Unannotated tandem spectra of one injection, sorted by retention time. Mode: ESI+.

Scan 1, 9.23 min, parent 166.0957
83.0581 = 61
84.0459 = 24
124.0877 = 370
124.1243 = 43
125.0868 = 32
148.0891 = 50
149.1073 = 41
166.0976 = 1000

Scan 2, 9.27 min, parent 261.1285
90.9769 = 59
124.0717 = 56
221.7558 = 96
244.0676 = 66
261.1297 = 1000

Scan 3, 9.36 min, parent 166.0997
84.0433 = 71
123.8971 = 23
124.0857 = 503
125.0668 = 20
125.0900 = 52
125.1108 = 27
148.0829 = 46
149.0695 = 26
166.0965 = 1000

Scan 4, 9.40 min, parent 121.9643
121.0770 = 33
121.9653 = 1000
122.0697 = 149
122.0972 = 131

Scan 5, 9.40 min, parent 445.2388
131.0830 = 84
175.0760 = 94
191.1449 = 107
275.1031 = 84
276.1525 = 65
285.1298 = 78
400.2427 = 84
403.1492 = 94
443.3316 = 860
445.2440 = 1000

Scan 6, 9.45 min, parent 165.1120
83.0608 = 161
107.0437 = 72
120.9866 = 51
124.0857 = 1000
148.0873 = 175
165.1082 = 277

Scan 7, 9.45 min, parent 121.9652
80.9410 = 44
121.9657 = 1000

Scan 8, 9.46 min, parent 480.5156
98.9870 = 48
170.0285 = 28
178.1158 = 22
184.8947 = 22
200.8165 = 23
228.2340 = 48
239.9163 = 25
465.3667 = 32
478.3228 = 40
480.5166 = 1000

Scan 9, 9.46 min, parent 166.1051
83.0591 = 44
84.0432 = 81
107.0620 = 55
124.0521 = 45
124.0866 = 1000
125.0713 = 55
125.0845 = 76
138.0997 = 61
148.0829 = 150
150.0678 = 42

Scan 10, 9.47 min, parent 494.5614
98.9816 = 17
158.9596 = 33
226.2693 = 18
242.2795 = 14
255.1862 = 14
427.8674 = 14
454.3468 = 18
488.5288 = 15
492.5469 = 31
494.5665 = 1000

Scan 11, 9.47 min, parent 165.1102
83.0583 = 294
123.0925 = 62
124.0847 = 1000
125.0934 = 51
132.0739 = 60
137.1132 = 73
148.1176 = 44
165.1093 = 850

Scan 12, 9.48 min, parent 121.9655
121.0722 = 50
121.9131 = 72
121.9643 = 1000
122.0319 = 35
122.0562 = 52
122.0985 = 60

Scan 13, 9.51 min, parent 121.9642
83.0582 = 66
121.9644 = 1000

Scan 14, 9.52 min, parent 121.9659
80.9364 = 122
121.9650 = 1000

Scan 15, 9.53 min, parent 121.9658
121.0686 = 57
121.9644 = 1000
122.0780 = 120
122.0955 = 147

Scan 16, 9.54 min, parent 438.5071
89.0604 = 41
98.9837 = 324
100.9859 = 67
116.9942 = 87
177.1643 = 36
203.1296 = 33
235.2326 = 39
365.2263 = 42
423.2520 = 53
438.5031 = 1000

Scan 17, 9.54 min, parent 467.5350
84.0815 = 32
85.1006 = 27
127.1587 = 35
128.9484 = 23
242.2836 = 46
270.3091 = 49
297.1328 = 33
414.3376 = 22
464.4383 = 27
467.5363 = 1000

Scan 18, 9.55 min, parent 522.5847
132.9843 = 181
190.9055 = 339
306.1590 = 186
352.8024 = 169
367.1302 = 136
373.0962 = 158
447.2376 = 175
479.3235 = 169
519.3435 = 311
520.5784 = 1000

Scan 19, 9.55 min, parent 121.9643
83.0592 = 57
121.9651 = 1000

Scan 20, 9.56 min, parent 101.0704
100.0749 = 129
100.1099 = 45
101.0709 = 1000
101.1055 = 19

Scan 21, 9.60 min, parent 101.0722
100.0764 = 116
100.9469 = 20
101.0700 = 1000
101.1073 = 45
101.1250 = 22

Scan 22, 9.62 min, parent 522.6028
85.1003 = 19
123.0835 = 25
142.9491 = 22
190.9010 = 32
270.3134 = 29
332.1357 = 24
356.1402 = 20
479.3175 = 33
520.5786 = 38
522.5980 = 1000

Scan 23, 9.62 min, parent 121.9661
79.0526 = 59
121.9657 = 1000

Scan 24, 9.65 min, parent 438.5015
92.0486 = 45
98.9844 = 161
116.9956 = 68
161.0436 = 25
176.0743 = 35
377.2524 = 31
393.3210 = 41
410.2689 = 32
421.3521 = 37
438.5026 = 1000

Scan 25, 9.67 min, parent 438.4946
87.0449 = 224
90.9734 = 164
98.9853 = 1000
133.0803 = 188
160.1359 = 164
175.1516 = 164
233.0193 = 158
270.3156 = 194
379.2164 = 182
436.1841 = 242

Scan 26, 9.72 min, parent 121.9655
95.0605 = 40
121.9652 = 1000

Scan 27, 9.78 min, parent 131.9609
86.0967 = 121
121.9655 = 1000

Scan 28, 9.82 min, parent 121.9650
82.9423 = 22
121.9654 = 1000

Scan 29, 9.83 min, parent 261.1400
90.9755 = 1000
126.0234 = 449
259.1107 = 308

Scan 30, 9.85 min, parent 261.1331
189.0941 = 59
191.0899 = 41
193.0415 = 61
200.1593 = 41
261.1306 = 1000

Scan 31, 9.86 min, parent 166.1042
83.0597 = 40
85.0402 = 36
123.0881 = 79
124.0865 = 1000
125.0701 = 155
133.0353 = 24
134.0634 = 40
148.0869 = 42
149.0771 = 49

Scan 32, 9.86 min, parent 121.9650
95.0589 = 28
98.9497 = 62
108.9459 = 32
121.9665 = 1000

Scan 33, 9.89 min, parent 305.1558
156.9694 = 91
168.0337 = 94
170.0251 = 94
212.2403 = 225
285.0782 = 130
302.9753 = 98
303.1058 = 85
303.1332 = 182
303.3098 = 179
305.1543 = 1000

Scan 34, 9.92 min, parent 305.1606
87.9764 = 584
91.0543 = 675
113.0555 = 364
151.0104 = 403
168.0328 = 987
170.0314 = 234
190.0213 = 364
224.1107 = 286
303.1469 = 1000
303.2619 = 312

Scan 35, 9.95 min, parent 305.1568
80.9467 = 56
82.0278 = 69
91.0540 = 54
168.0396 = 85
176.1417 = 50
190.0072 = 56
212.2369 = 79
303.1403 = 117
303.1802 = 56
305.1578 = 1000

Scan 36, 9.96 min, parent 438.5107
98.9817 = 1000
116.9971 = 659
168.1175 = 808
242.2836 = 596
247.9685 = 745
255.0093 = 638
353.1131 = 659
379.2036 = 766
394.3365 = 575
436.0749 = 617

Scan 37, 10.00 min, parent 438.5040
98.9844 = 139
163.9953 = 21
165.0121 = 28
195.0112 = 23
214.2559 = 19
243.2882 = 30
248.0970 = 24
273.1276 = 28
372.2257 = 19
438.5051 = 1000

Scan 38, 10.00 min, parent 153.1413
111.0901 = 142
122.0728 = 54
126.0549 = 118
153.1399 = 1000

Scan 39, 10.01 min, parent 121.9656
82.0619 = 27
103.9561 = 27
121.9642 = 1000

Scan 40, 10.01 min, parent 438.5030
80.9505 = 24
98.9820 = 35
147.0134 = 58
158.9635 = 22
184.8926 = 22
190.0188 = 42
226.9566 = 27
322.8721 = 22
421.3499 = 22
438.5052 = 1000

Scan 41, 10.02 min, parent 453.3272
187.0406 = 1000
205.0430 = 438
218.9253 = 781
243.0821 = 500
251.0019 = 422
318.9651 = 453
397.8134 = 422
408.3855 = 531
410.2430 = 406
451.2531 = 422

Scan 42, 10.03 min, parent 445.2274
140.0490 = 159
184.1997 = 341
195.9689 = 227
255.0030 = 265
297.0323 = 235
399.2544 = 227
442.3237 = 197
442.4397 = 159
443.2990 = 1000
443.3359 = 742

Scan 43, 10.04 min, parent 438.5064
87.0432 = 27
98.9858 = 32
214.2527 = 25
226.9493 = 20
233.0249 = 37
317.2112 = 29
319.1872 = 20
412.6614 = 25
436.8260 = 27
438.5023 = 1000

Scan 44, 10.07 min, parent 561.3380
124.9397 = 95
200.0907 = 92
381.1637 = 88
411.1853 = 106
473.2680 = 95
515.3202 = 88
518.9894 = 156
559.3340 = 173
559.3810 = 1000
559.5189 = 459

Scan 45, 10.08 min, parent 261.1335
90.9739 = 1000
158.1002 = 625
202.1254 = 354
228.9027 = 417
259.2240 = 646

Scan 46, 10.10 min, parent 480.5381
90.9734 = 675
190.0171 = 675
219.0427 = 729
225.0346 = 675
258.9218 = 675
311.0739 = 783
336.9833 = 1000
341.2051 = 675
475.3861 = 675
478.1951 = 864

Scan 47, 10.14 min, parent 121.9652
121.0729 = 20
121.0927 = 35
121.8397 = 25
121.9652 = 1000
122.0920 = 43

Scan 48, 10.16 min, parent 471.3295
148.0122 = 114
233.9104 = 95
340.0521 = 122
468.3163 = 124
468.4355 = 119
468.5370 = 537
469.2419 = 114
469.3125 = 101
469.5443 = 90
471.3286 = 1000

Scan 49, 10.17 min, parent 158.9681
90.9756 = 1000
109.9899 = 80
121.9649 = 52
135.9765 = 49

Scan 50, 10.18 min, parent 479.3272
98.9836 = 150
122.1052 = 141
167.0645 = 253
285.2104 = 127
295.1037 = 127
314.9913 = 164
476.2167 = 131
476.4889 = 136
477.3009 = 324
479.3241 = 1000

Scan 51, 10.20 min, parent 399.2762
90.9601 = 86
170.0305 = 72
172.9865 = 64
190.0199 = 72
198.0251 = 103
238.1025 = 72
255.0074 = 173
397.2308 = 72
397.2853 = 148
399.2705 = 1000

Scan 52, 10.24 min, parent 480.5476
161.0194 = 50
208.1103 = 50
233.0305 = 55
244.9832 = 41
310.2458 = 61
311.1398 = 40
343.0103 = 41
346.2403 = 41
419.2329 = 45
480.5534 = 1000

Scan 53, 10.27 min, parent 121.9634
121.0736 = 36
121.9655 = 1000
122.0710 = 54
122.0948 = 41

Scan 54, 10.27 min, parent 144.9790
121.9652 = 1000
123.9651 = 30
131.9603 = 110
144.9811 = 260

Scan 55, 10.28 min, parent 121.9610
98.9478 = 1000

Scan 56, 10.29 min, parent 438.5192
87.0475 = 255
98.9836 = 1000
107.0801 = 161
133.0844 = 195
226.9524 = 175
284.1521 = 168
322.9831 = 188
383.2755 = 175
436.3589 = 201
436.4462 = 181

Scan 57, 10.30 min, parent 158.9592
87.0913 = 112
90.9761 = 1000
108.9860 = 137

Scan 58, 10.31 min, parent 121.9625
95.0607 = 32
99.4999 = 34
121.9652 = 1000

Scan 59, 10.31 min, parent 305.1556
87.9747 = 71
91.0533 = 60
168.0337 = 149
170.0296 = 98
190.0183 = 192
191.0152 = 78
248.1201 = 69
303.0709 = 82
303.1398 = 131
305.1548 = 1000

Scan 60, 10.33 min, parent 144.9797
121.9653 = 1000
131.9608 = 102
144.9812 = 276

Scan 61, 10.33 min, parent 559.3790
206.0386 = 86
213.9503 = 135
226.9557 = 162
303.9513 = 86
312.2720 = 86
353.2014 = 103
405.1812 = 90
515.3135 = 141
556.3634 = 214
559.3854 = 1000

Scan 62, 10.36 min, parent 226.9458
90.9769 = 1000
127.0847 = 64
128.1441 = 69
158.9629 = 344
184.2063 = 111
202.0336 = 56
208.1677 = 64

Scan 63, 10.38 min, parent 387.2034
124.0120 = 42
148.0075 = 40
184.9732 = 60
230.0844 = 58
319.9963 = 52
341.1906 = 148
385.2100 = 58
385.2567 = 194
385.2908 = 242
387.1985 = 1000

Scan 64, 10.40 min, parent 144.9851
121.9651 = 1000
123.9643 = 23
131.9602 = 159

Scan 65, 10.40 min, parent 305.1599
91.0512 = 466
168.0373 = 1000
170.0256 = 483
190.0225 = 879
212.2391 = 569
213.2374 = 879
220.1071 = 414
261.1837 = 483
262.0852 = 397
303.1453 = 862

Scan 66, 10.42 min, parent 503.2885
162.9982 = 135
357.1872 = 106
399.2498 = 95
437.1944 = 140
457.2743 = 182
500.2426 = 90
500.5223 = 71
501.3462 = 164
501.3949 = 164
503.2828 = 1000

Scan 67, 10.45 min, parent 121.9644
121.9647 = 1000
122.0681 = 18
122.0963 = 64

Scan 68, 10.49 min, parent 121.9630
121.0753 = 25
121.1552 = 25
121.8717 = 18
121.9656 = 1000
122.0521 = 28
122.0706 = 54
122.0953 = 102

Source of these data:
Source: Homo sapiens
Instrument: maXis
Study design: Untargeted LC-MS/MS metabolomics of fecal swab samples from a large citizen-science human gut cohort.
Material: feces
Extract: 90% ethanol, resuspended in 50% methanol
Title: AmericanGut3K dataset
Repository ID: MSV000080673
